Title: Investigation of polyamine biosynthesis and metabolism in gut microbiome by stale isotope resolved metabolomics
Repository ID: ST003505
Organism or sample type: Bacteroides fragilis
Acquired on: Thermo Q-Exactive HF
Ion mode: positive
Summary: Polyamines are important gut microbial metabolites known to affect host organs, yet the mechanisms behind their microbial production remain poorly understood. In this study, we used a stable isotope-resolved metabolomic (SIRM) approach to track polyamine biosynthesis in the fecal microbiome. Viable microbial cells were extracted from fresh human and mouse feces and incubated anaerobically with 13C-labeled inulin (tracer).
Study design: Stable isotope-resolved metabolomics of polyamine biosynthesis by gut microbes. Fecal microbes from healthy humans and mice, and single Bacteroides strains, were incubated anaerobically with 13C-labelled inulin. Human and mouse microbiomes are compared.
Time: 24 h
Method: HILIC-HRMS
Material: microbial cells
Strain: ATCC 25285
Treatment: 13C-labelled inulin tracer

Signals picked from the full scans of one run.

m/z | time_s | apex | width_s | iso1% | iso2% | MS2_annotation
136.0867 | 32 | 6.3e6 | 2 | - | - |
109.0761 | 32 | 5.1e6 | 2 | - | - |
122.0713 | 32 | 4.7e6 | 2 | - | - |
123.0916 | 32 | 4.5e6 | 2 | - | - |
110.0714 | 32 | 4.5e6 | 2 | - | - |
95.0606 | 32 | 3.5e6 | 2 | - | - |
126.1025 | 32 | 3.4e7 | 2 | - | - | C6H12N3+
140.1180 | 32 | 3.3e7 | 2 | - | - |
97.0763 | 32 | 2.9e7 | 2 | 5 | - | C5H9N2+
112.0870 | 32 | 2.6e7 | 2 | 5 | 6 |
154.1337 | 32 | 1.8e7 | 2 | - | - |
152.1180 | 32 | 1.6e7 | 2 | 9 | - |
138.1024 | 32 | 1.6e7 | 2 | 7 | - |
167.1289 | 32 | 1.6e7 | 2 | - | - | C8H15N4+
73.0765 | 32 | 1.6e7 | 2 | - | - |
179.1289 | 32 | 1.5e7 | 2 | - | - |
153.1133 | 32 | 1.5e7 | 2 | - | - |
165.1133 | 32 | 1.4e7 | 2 | 8 | 10 |
113.1075 | 32 | 1.3e7 | 3 | 5 | - |
166.1337 | 32 | 1.2e7 | 2 | - | - | C9H16N3+
98.0716 | 32 | 1.2e7 | 2 | - | - |
193.1446 | 32 | 1.2e7 | 2 | - | - |
181.1445 | 32 | 1.1e7 | 2 | - | - |
115.1231 | 32 | 1.1e7 | 3 | - | - |
99.0919 | 32 | 1.0e7 | 2 | - | - |
124.0869 | 32 | 1.0e7 | 2 | - | - |
114.1027 | 32 | 9.3e6 | 2 | - | - |
127.1229 | 32 | 9.3e6 | 2 | - | - |
115.0867 | 32 | 9.2e6 | 2 | - | - |
129.1022 | 32 | 9.1e6 | 2 | - | - |
83.0608 | 32 | 8.8e6 | 2 | - | - | C4H7N2+
168.1493 | 32 | 8.7e6 | 2 | - | - |
168.1130 | 32 | 8.7e6 | 2 | - | - |
151.0977 | 32 | 8.4e6 | 2 | 3 | 21 |
191.1288 | 32 | 8.1e6 | 2 | - | - |
139.1229 | 32 | 7.9e6 | 3 | 8 | - | C8H15N2+
206.1398 | 32 | 7.9e6 | 2 | - | - |
182.1287 | 32 | 7.8e6 | 2 | - | - |
156.1130 | 32 | 7.8e6 | 2 | - | - |
85.0764 | 32 | 7.7e6 | 2 | - | - |
139.0977 | 32 | 7.7e6 | 2 | - | - |
101.0712 | 32 | 7.3e6 | 2 | - | - |
154.0973 | 32 | 7.2e6 | 2 | 7 | - |
177.1132 | 32 | 7.2e6 | 2 | 10 | - | C9H13N4+
207.1602 | 32 | 7.2e6 | 2 | - | - |
209.1395 | 32 | 7.0e6 | 2 | - | - |
170.1286 | 32 | 6.9e6 | 2 | - | - |
220.1554 | 32 | 6.8e6 | 2 | - | - |
195.1238 | 32 | 6.7e6 | 2 | - | - |
127.0866 | 32 | 6.7e6 | 2 | 2 | - |
183.1239 | 32 | 6.7e6 | 2 | - | - |
142.0974 | 32 | 6.6e6 | 2 | - | - |
205.1446 | 32 | 6.5e6 | 2 | - | - |
143.1178 | 32 | 6.4e6 | 2 | - | - | C7H15N2O+
180.1493 | 32 | 6.3e6 | 2 | - | - |
197.1395 | 32 | 6.3e6 | 2 | - | - |
164.1180 | 32 | 6.3e6 | 2 | - | - |
192.1241 | 32 | 6.3e6 | 2 | - | - |
155.1289 | 32 | 6.2e6 | 2 | - | - |
150.1024 | 32 | 6.0e6 | 2 | - | - | C8H12N3+
194.1398 | 32 | 5.8e6 | 2 | - | - |
223.1551 | 32 | 5.7e6 | 2 | - | - |
169.1082 | 32 | 5.7e6 | 2 | - | - |
141.1021 | 32 | 5.5e6 | 2 | 2 | - |
141.1132 | 32 | 5.4e6 | 2 | - | - |
128.0818 | 32 | 5.0e6 | 2 | - | - |
196.1442 | 32 | 5.0e6 | 2 | - | - |
131.0814 | 32 | 4.8e6 | 2 | - | - |
232.1554 | 32 | 4.7e6 | 2 | - | - |
218.1398 | 32 | 4.6e6 | 2 | - | - |
181.1082 | 32 | 4.6e6 | 2 | - | - |
178.1336 | 32 | 4.6e6 | 2 | - | - |
140.0817 | 32 | 4.4e6 | 2 | - | - |
113.0711 | 32 | 4.4e6 | 2 | 3 | - |
219.1601 | 32 | 4.2e6 | 2 | - | - |
236.1503 | 32 | 4.2e6 | 2 | - | - |
163.0976 | 32 | 4.1e6 | 2 | - | - |
130.0974 | 32 | 4.1e6 | 2 | - | - |
221.1395 | 32 | 4.0e6 | 2 | - | - |
155.1176 | 32 | 3.9e6 | 2 | - | - |
180.1242 | 32 | 3.8e6 | 2 | - | - |
157.1334 | 32 | 3.8e6 | 3 | - | - | C8H17N2O+
145.0970 | 32 | 3.7e6 | 2 | - | - | C6H13N2O2+
204.1241 | 32 | 3.7e6 | 2 | - | - |
246.1710 | 32 | 3.7e6 | 2 | - | - |
207.1239 | 32 | 3.6e6 | 2 | - | - |
156.1494 | 32 | 3.6e6 | 2 | - | - |
235.1552 | 32 | 3.5e6 | 2 | - | - |
194.1287 | 32 | 3.5e6 | 2 | - | - |
248.1503 | 32 | 3.5e6 | 2 | - | - |
222.1347 | 32 | 3.4e6 | 2 | - | - |
153.1384 | 32 | 3.4e6 | 2 | - | - |
180.1129 | 32 | 3.4e6 | 2 | - | - |
127.0977 | 32 | 3.2e6 | 2 | - | - |
111.0919 | 33 | 2.8e7 | 3 | 7 | 4 | C6H11N2+
88.0761 | 33 | 2.4e7 | 3 | 5 | - | C4H10NO+
100.0760 | 35 | 2.3e7 | 34 | 6 | - |
115.1232 | 37 | 3.3e6 | 4 | - | - |
88.0761 | 37 | 2.4e7 | 9 | - | - | C4H10NO+
88.0761 | 46 | 1.3e7 | 2 | - | - |
383.3991 | 46 | 2.0e7 | 56 | 26 | 3 |
102.1280 | 47 | 1.4e7 | 18 | - | - |
88.0761 | 48 | 1.2e7 | 3 | 5 | - |
102.1280 | 57 | 1.4e7 | 12 | - | - |
88.0761 | 67 | 8.9e6 | 4 | - | - |
100.0760 | 69 | 1.2e7 | 2 | - | - |
88.0761 | 71 | 8.9e6 | 3 | - | - |
88.0761 | 74 | 9.1e6 | 3 | - | - |
88.0762 | 75 | 8.9e6 | 2 | - | - |
102.1280 | 78 | 1.4e7 | 9 | - | - |
88.0762 | 78 | 8.7e6 | 3 | - | - |
88.0762 | 81 | 8.7e6 | 3 | - | - |
88.0762 | 83 | 8.9e6 | 2 | - | - |
338.3412 | 85 | 3.3e7 | 55 | 24 | - | C22H44NO+
163.1327 | 85 | 5.3e6 | 72 | - | - |
102.1280 | 87 | 1.4e7 | 5 | - | - |
102.1280 | 92 | 1.3e7 | 30 | - | - |
88.0762 | 92 | 8.1e6 | 33 | - | - |
363.2371 | 100 | 3.9e6 | 14 | - | - |
333.2056 | 100 | 5.7e6 | 14 | 32 | - |
647.4580 | 100 | 4.9e6 | 14 | - | - | C42H64O3P+
427.5984 | 100 | 4.5e6 | 15 | 7 | - |
362.9863 | 100 | 4.0e6 | 15 | 45 | - |
389.2533 | 103 | 9.6e6 | 15 | 7 | - |
332.8712 | 103 | 8.7e6 | 15 | - | - |
427.2641 | 103 | 5.8e6 | 15 | - | - |
292.1918 | 103 | 4.4e6 | 15 | - | - |
425.7743 | 103 | 3.4e6 | 18 | 54 | - |
294.8608 | 104 | 1.2e7 | 18 | 57 | - |
357.2141 | 104 | 1.5e7 | 18 | 42 | - |
389.5877 | 104 | 5.9e6 | 15 | 42 | - |
498.8032 | 104 | 5.7e6 | 17 | - | - |
680.4794 | 104 | 3.5e6 | 13 | 47 | 13 |
351.2428 | 104 | 3.5e6 | 18 | 64 | - |
441.7874 | 107 | 1.1e7 | 21 | 52 | - |
372.2195 | 107 | 4.7e6 | 19 | 42 | - |
256.8502 | 108 | 3.9e6 | 24 | - | - |
499.3049 | 108 | 3.7e6 | 16 | - | - |
300.1984 | 109 | 2.4e7 | 21 | 36 | - |
384.7716 | 109 | 4.6e6 | 23 | 45 | - |
279.1588 | 113 | 5.3e6 | 16 | - | - |
282.2789 | 113 | 4.4e6 | 13 | 20 | - |
460.2690 | 117 | 2.0e7 | 14 | 28 | 5 |
432.2376 | 118 | 3.6e7 | 15 | 28 | 5 |
430.2432 | 118 | 1.6e7 | 17 | 24 | - |
415.2110 | 118 | 1.3e7 | 15 | 27 | 5 |
316.2116 | 122 | 3.1e7 | 9 | 18 | 2 |
243.1827 | 122 | 1.1e7 | 12 | 27 | - |
326.7047 | 122 | 3.3e6 | 6 | 38 | - |
245.1858 | 123 | 3.7e6 | 6 | 12 | - | C12H25N2O3+
215.1389 | 128 | 1.1e7 | 9 | 10 | - |
229.1545 | 128 | 1.1e7 | 9 | 11 | - |
189.1233 | 128 | 7.7e6 | 9 | 8 | - |
231.1702 | 128 | 5.3e6 | 7 | 12 | - | C11H23N2O3+
247.1287 | 128 | 3.6e6 | 10 | 13 | 10 |
246.1446 | 128 | 3.5e6 | 9 | 12 | - | C10H20N3O4+
286.1758 | 128 | 3.4e6 | 8 | 15 | - | C13H24N3O4+
261.1443 | 128 | 3.3e6 | 9 | 13 | 92 | C11H21N2O5+
229.1182 | 128 | 6.2e6 | 9 | 11 | - |
243.1338 | 128 | 5.9e6 | 8 | 13 | 8 | C11H19N2O4+
219.1338 | 128 | 5.2e6 | 10 | 11 | - |
244.1291 | 128 | 4.2e6 | 19 | 10 | - |
130.0499 | 130 | 5.2e6 | 3 | - | - |
432.2376 | 136 | 2.1e7 | 20 | 28 | 4 |
415.2110 | 136 | 8.7e6 | 20 | 28 | - |
279.1588 | 136 | 7.8e6 | 19 | 20 | - |
176.0916 | 136 | 7.5e6 | 20 | 8 | - | C7H14NO4+
243.1827 | 136 | 4.5e6 | 27 | 27 | - |
187.1076 | 136 | 4.2e6 | 19 | - | - | C8H15N2O3+
230.1134 | 136 | 3.9e6 | 21 | - | - | C9H16N3O4+
348.3104 | 136 | 3.8e6 | 17 | - | - |
217.1181 | 136 | 3.4e6 | 24 | - | - |
258.1810 | 136 | 3.4e6 | 18 | 16 | 7 |
130.0499 | 139 | 2.2e7 | 7 | - | - |
173.0920 | 139 | 4.5e6 | 18 | 8 | - | C7H13N2O3+
88.0762 | 140 | 5.7e6 | 22 | - | - |
376.3417 | 140 | 4.8e6 | 19 | 24 | - | C21H46NO4+
199.1076 | 141 | 4.3e6 | 14 | - | - |
245.1280 | 141 | 3.2e6 | 24 | 16 | - |
282.2788 | 141 | 1.3e7 | 37 | 19 | - |
460.2687 | 141 | 7.0e6 | 25 | 30 | 5 | C26H38NO6+
213.1232 | 141 | 5.6e6 | 21 | - | - |
251.1500 | 141 | 3.5e6 | 13 | 14 | - |
235.1187 | 144 | 1.5e7 | 13 | - | - | C11H15N4O2+
118.0864 | 144 | 3.8e6 | 10 | - | - |
284.2944 | 144 | 3.8e6 | 42 | - | - |
256.2631 | 144 | 3.8e6 | 42 | - | - |
212.1028 | 144 | 3.5e6 | 27 | 9 | - | C9H14N3O3+
130.0498 | 145 | 1.7e7 | 5 | - | - |
118.0863 | 147 | 5.0e6 | 3 | - | - |
120.0808 | 148 | 7.3e6 | 3 | - | - |
102.1280 | 148 | 1.6e7 | 13 | - | - |
132.1018 | 148 | 1.5e7 | 2 | - | - | C6H14NO2+
104.0709 | 148 | 3.3e6 | 4 | 6 | - |
88.0761 | 150 | 6.4e6 | 20 | - | - |
166.0861 | 151 | 6.2e7 | 10 | 11 | - |
102.1280 | 151 | 1.5e7 | 4 | - | - |
120.0809 | 151 | 8.9e6 | 9 | - | - |
212.0949 | 151 | 1.1e7 | 37 | 13 | - |
209.1031 | 153 | 4.7e6 | 14 | 11 | - | C9H13N4O2+
102.1280 | 155 | 1.5e7 | 4 | 7 | - |
102.1280 | 157 | 1.6e7 | 11 | - | - |
86.0969 | 160 | 1.1e7 | 16 | - | - |
133.1052 | 162 | 5.9e6 | 22 | 6 | - |
132.1018 | 163 | 8.6e7 | 16 | 0 | - |
258.1098 | 165 | 1.0e7 | 31 | - | - | C8H21NO6P+
150.0582 | 165 | 5.5e6 | 25 | 6 | 6 | Methionine, C5H11NO2S [M+H]+
647.4577 | 165 | 4.8e6 | 49 | 49 | 12 | C42H64O3P+
132.1018 | 169 | 6.8e7 | 14 | - | - |
88.0761 | 171 | 6.1e6 | 7 | - | - |
86.0968 | 173 | 6.5e6 | 4 | - | - |
88.0761 | 175 | 6.0e6 | 4 | - | - |
162.1123 | 176 | 3.7e6 | 38 | 10 | - | C7H16NO3+
330.3362 | 183 | 7.2e6 | 64 | 22 | - | C20H44NO2+
302.3049 | 184 | 5.2e6 | 78 | 19 | - | C18H40NO2+
88.0761 | 186 | 6.5e6 | 4 | - | - |
155.0813 | 187 | 3.6e6 | 22 | - | - | C7H11N2O2+
88.0761 | 190 | 6.6e6 | 4 | - | - |
155.0813 | 190 | 4.1e6 | 4 | - | - | C7H11N2O2+
132.1018 | 193 | 2.3e7 | 5 | - | - |
118.0864 | 193 | 8.7e6 | 51 | 7 | - |
248.2217 | 193 | 4.9e6 | 29 | 13 | - | C13H30NO3+
102.1280 | 195 | 1.1e7 | 4 | - | - |
235.1187 | 195 | 9.8e6 | 21 | 12 | - | C11H15N4O2+
88.0761 | 195 | 7.0e6 | 5 | - | - |
215.1388 | 195 | 5.6e6 | 26 | - | - | H-Pro-Val-OH, C10H18N2O3 [M+H]+
155.0813 | 195 | 4.7e6 | 8 | - | - | C7H11N2O2+
338.3411 | 196 | 3.2e7 | 106 | - | - | C22H44NO+
102.1280 | 198 | 1.0e7 | 4 | - | - |
88.0761 | 198 | 7.9e6 | 4 | - | - |
339.3447 | 201 | 7.7e6 | 106 | - | - |
102.1280 | 205 | 1.2e7 | 11 | - | - |
383.3991 | 206 | 6.8e6 | 21 | 28 | 4 |
88.0761 | 207 | 9.5e6 | 9 | - | - |
88.0761 | 210 | 1.0e7 | 3 | - | - |
132.1019 | 215 | 8.5e6 | 6 | - | - |
88.0761 | 216 | 1.3e7 | 6 | - | - |
88.0761 | 218 | 1.3e7 | 2 | - | - |
274.2736 | 222 | 1.3e7 | 29 | - | - |
88.0761 | 224 | 1.3e7 | 6 | 5 | - | C4H10NO+
88.0761 | 228 | 1.3e7 | 7 | - | - | C4H10NO+
163.1327 | 228 | 1.2e7 | 42 | - | - |
88.0762 | 232 | 1.2e7 | 5 | - | - |
231.1701 | 235 | 6.7e6 | 13 | 13 | - | ValylIsoleucine, C11H22N2O3 [M+H]+
246.2424 | 235 | 3.2e6 | 18 | - | - | C14H32NO2+
114.0915 | 237 | 4.1e6 | 12 | 8 | - | C6H12NO+
100.0760 | 238 | 1.2e7 | 42 | - | - |
88.0761 | 240 | 1.2e7 | 10 | - | - |
114.0915 | 243 | 3.9e6 | 2 | - | - |
272.1852 | 244 | 3.8e7 | 9 | 15 | 1 | C14H26NO4+
221.1695 | 244 | 1.3e7 | 11 | 30 | - |
218.2112 | 244 | 9.0e6 | 8 | 13 | - |
246.2061 | 244 | 8.4e6 | 7 | 15 | - | C13H28NO3+
217.1544 | 244 | 6.3e6 | 6 | 12 | - |
248.2216 | 246 | 1.0e8 | 5 | 14 | 1 | C13H30NO3+
118.0863 | 246 | 1.1e7 | 2 | 7 | 34 |
202.1799 | 247 | 1.1e8 | 4 | 11 | 1 |
251.1499 | 247 | 2.1e7 | 5 | 11 | - |
203.1388 | 247 | 1.2e7 | 3 | 8 | - |
233.1493 | 247 | 8.6e6 | 3 | 11 | - |
260.1601 | 247 | 8.0e6 | 4 | 12 | - |
290.1706 | 247 | 4.5e6 | 4 | 13 | - | C12H24N3O5+
223.1074 | 247 | 4.4e6 | 4 | 15 | - | Glycyl-L-phenylalanine, C11H14N2O3 [M+H]+
333.1551 | 247 | 3.2e6 | 3 | 19 | - |
166.0860 | 247 | 2.8e8 | 11 | 10 | - |
235.1186 | 247 | 9.6e7 | 4 | 12 | 2 | C11H15N4O2+
215.1388 | 247 | 6.4e7 | 4 | 12 | 1 |
120.0809 | 247 | 4.7e7 | 9 | 9 | - | C8H10N+
229.1544 | 247 | 4.3e7 | 4 | 13 | - |
189.1231 | 247 | 4.2e7 | 4 | 9 | - |
219.1337 | 247 | 2.0e7 | 3 | 9 | - |
237.1342 | 247 | 1.6e7 | 5 | 11 | 5 |
175.1075 | 247 | 1.2e7 | 4 | 8 | - |
246.1445 | 247 | 1.0e7 | 5 | 10 | - |
286.1757 | 247 | 1.0e7 | 5 | 16 | - | C13H24N3O4+
272.1601 | 247 | 7.8e6 | 7 | 11 | - |
187.1075 | 247 | 6.3e6 | 5 | 9 | - |
262.1183 | 247 | 6.1e6 | 7 | 16 | - | C13H16N3O3+
263.1386 | 247 | 6.0e6 | 4 | 16 | - |
102.1280 | 247 | 5.4e6 | 11 | - | - |
366.2130 | 247 | 4.9e6 | 5 | 21 | - |
343.1971 | 247 | 4.3e6 | 7 | 15 | - | C15H27N4O5+
279.1336 | 247 | 4.1e6 | 10 | - | - | tyrosyl-proline, C14H18N2O4 [M+H]+
161.0919 | 247 | 3.8e6 | 3 | - | - |
269.1604 | 247 | 3.6e6 | 6 | - | - |
247.1110 | 247 | 3.4e6 | 4 | - | - |
74.0606 | 247 | 3.3e6 | 3 | - | - |
212.1027 | 248 | 3.2e7 | 5 | 10 | - | C9H14N3O3+
252.1088 | 249 | 4.4e6 | 7 | 8 | - |
328.1387 | 252 | 5.4e6 | 8 | 16 | - |
294.1542 | 253 | 1.0e7 | 9 | 13 | - |
244.1290 | 259 | 3.6e6 | 19 | 12 | - | C10H18N3O4+
130.0499 | 261 | 1.5e7 | 5 | - | - |
118.0864 | 261 | 4.6e6 | 5 | - | - |
120.0809 | 264 | 1.1e7 | 9 | - | - | C8H10N+
88.0762 | 266 | 6.0e6 | 8 | - | - |
118.0864 | 266 | 6.0e6 | 13 | - | - |
86.0969 | 266 | 4.1e6 | 17 | - | - |
268.1037 | 267 | 1.7e7 | 14 | 13 | 2 |
130.0499 | 267 | 2.0e7 | 9 | 6 | - |
132.1019 | 268 | 3.3e7 | 17 | - | - | C6H14NO2+
136.0617 | 270 | 1.0e7 | 3 | - | - |
88.0761 | 272 | 6.3e6 | 5 | - | - |
86.0969 | 272 | 4.4e6 | 4 | - | - |
102.1280 | 272 | 4.2e6 | 22 | - | - | C6H16N+
338.3412 | 273 | 1.6e7 | 76 | 23 | - | C22H44NO+
120.0809 | 273 | 1.3e7 | 4 | - | - |
114.0664 | 274 | 9.9e6 | 5 | - | - |
86.0969 | 275 | 3.6e6 | 3 | - | - |
136.0617 | 276 | 7.5e7 | 5 | - | - |
118.0864 | 276 | 4.8e6 | 23 | - | - |
210.1064 | 277 | 4.2e6 | 13 | - | - |
136.0617 | 278 | 1.0e8 | 8 | 6 | - |
209.1031 | 278 | 4.4e7 | 14 | - | - | C9H13N4O2+
230.1133 | 278 | 1.2e7 | 38 | - | - | C9H16N3O4+
88.0761 | 278 | 6.5e6 | 14 | - | - |
86.0969 | 278 | 3.5e6 | 4 | - | - |
137.0650 | 282 | 4.6e6 | 7 | - | - |
102.1280 | 283 | 3.7e6 | 20 | - | - | C6H16N+
132.1019 | 287 | 4.1e7 | 18 | - | - | C6H14NO2+
114.0663 | 288 | 1.3e8 | 13 | 0 | - |
202.1799 | 288 | 2.4e7 | 31 | - | - | 4-Hydroxy-1-(2-hydroxyethyl)-2,2,6,6-tetramethylpiperidine, C11H23NO2 [M+H]+
227.1248 | 288 | 1.7e7 | 11 | 10 | 1 |
217.1181 | 288 | 7.8e6 | 35 | - | - | C9H17N2O4+
115.0697 | 288 | 6.6e6 | 12 | 2 | 2 |
86.0969 | 288 | 4.7e6 | 9 | - | - |
451.4000 | 288 | 3.4e6 | 15 | - | - |
86.0969 | 292 | 5.2e6 | 4 | - | - |
88.0761 | 293 | 6.1e6 | 5 | - | - | C4H10NO+
86.0969 | 296 | 5.9e6 | 4 | - | - |
88.0761 | 299 | 6.7e6 | 5 | - | - |
120.0809 | 299 | 4.0e7 | 26 | 8 | - | C8H10N+
166.0860 | 300 | 2.8e8 | 26 | 11 | - |
503.4199 | 300 | 4.7e6 | 27 | 38 | 8 | C31H55N2O3+
88.0761 | 301 | 6.4e6 | 5 | - | - |
118.0864 | 307 | 6.3e6 | 13 | - | - |
187.1076 | 308 | 1.5e7 | 16 | - | - | C8H15N2O3+
302.1244 | 310 | 6.9e6 | 11 | - | - |
88.0761 | 310 | 6.0e6 | 5 | - | - |
137.0457 | 314 | 3.3e7 | 14 | 6 | - |
268.1400 | 314 | 7.7e6 | 17 | 14 | - |
100.0760 | 314 | 7.2e6 | 18 | - | - |
88.0761 | 314 | 5.8e6 | 6 | - | - |
74.0606 | 315 | 3.8e6 | 4 | - | - |
86.0969 | 317 | 1.5e7 | 19 | - | - |
176.0916 | 317 | 1.4e7 | 31 | - | - | C7H13NO4 [M+H]+
280.1387 | 317 | 4.8e6 | 18 | 13 | - | C11H22NO7+
120.0809 | 321 | 5.6e6 | 8 | - | - | C8H10N+
88.0761 | 321 | 5.6e6 | 7 | - | - |
244.1289 | 322 | 1.5e7 | 15 | - | - | C10H18N3O4+
195.0875 | 322 | 1.2e7 | 19 | 9 | - | C8H11N4O2+
74.0606 | 322 | 6.8e6 | 6 | 5 | - |
212.1028 | 322 | 4.5e6 | 16 | 9 | - |
86.0969 | 323 | 2.3e7 | 6 | - | - |
301.1503 | 326 | 8.4e6 | 11 | 13 | - | C12H21N4O5+
469.4358 | 329 | 7.4e6 | 57 | - | - | C28H57N2O3+
284.1350 | 329 | 3.4e6 | 14 | 11 | - |
274.1394 | 330 | 3.5e6 | 10 | 15 | 3 |
118.0864 | 330 | 7.8e6 | 24 | - | - |
86.0969 | 331 | 4.7e7 | 6 | - | - |
132.1881 | 333 | 3.4e6 | 4 | - | - |
132.1075 | 333 | 3.9e6 | 13 | - | - |
87.1002 | 334 | 3.6e6 | 7 | - | - |
132.1017 | 335 | 5.2e8 | 11 | - | - |
115.0868 | 335 | 3.4e7 | 8 | 6 | - | C5H11N2O+
147.0763 | 335 | 5.1e6 | 21 | 6 | - | C5H11N2O3+
86.0969 | 336 | 6.1e7 | 5 | - | - |
150.0583 | 337 | 5.4e6 | 19 | - | - | Methionine, C5H11NO2S [M+H]+
133.1054 | 339 | 4.2e7 | 2 | 3 | - |
100.0760 | 339 | 6.1e6 | 9 | - | - |
86.0969 | 339 | 6.8e7 | 6 | - | - |
133.1052 | 340 | 3.9e7 | 3 | - | - |
253.1292 | 340 | 3.6e6 | 12 | - | - | C11H17N4O3+
132.0962 | 341 | 4.0e6 | 8 | - | - |
132.1017 | 343 | 4.8e8 | 16 | 0 | - | C6H14NO2+
133.1052 | 343 | 3.6e7 | 17 | - | - |
173.0920 | 344 | 9.6e6 | 62 | - | - | C7H12N2O3 [M+H]+
100.0760 | 344 | 6.9e6 | 6 | - | - |
213.0980 | 344 | 4.3e6 | 15 | 11 | - |
100.0760 | 346 | 6.7e6 | 3 | - | - |
150.0582 | 348 | 6.0e7 | 4 | - | - |
100.0760 | 349 | 6.9e6 | 5 | - | - |
133.0317 | 349 | 6.3e6 | 2 | - | - |
86.0969 | 350 | 4.8e7 | 3 | - | - |
150.0582 | 351 | 1.3e8 | 3 | - | - |
86.0969 | 351 | 4.5e7 | 2 | 6 | - |
152.0540 | 351 | 6.1e6 | 4 | - | - |
104.0531 | 351 | 3.7e6 | 4 | - | - | C4H10NS+
150.0581 | 354 | 1.7e8 | 3 | - | - |
133.0317 | 354 | 1.7e7 | 6 | - | - |
86.0969 | 356 | 4.4e7 | 4 | - | - |
150.0581 | 359 | 2.2e8 | 4 | 6 | 5 |
133.0317 | 359 | 2.1e7 | 4 | - | - |
104.0531 | 359 | 6.5e6 | 9 | 6 | - | C4H10NS+
86.0969 | 359 | 3.5e7 | 2 | - | - |
86.0969 | 362 | 3.3e7 | 9 | - | - |
104.0531 | 362 | 5.9e6 | 7 | - | - | C4H10NS+
184.0637 | 363 | 6.5e6 | 21 | 6 | 5 |
258.1809 | 364 | 8.6e6 | 14 | 17 | - |
112.0507 | 366 | 5.3e6 | 7 | - | - | C4H6N3O+
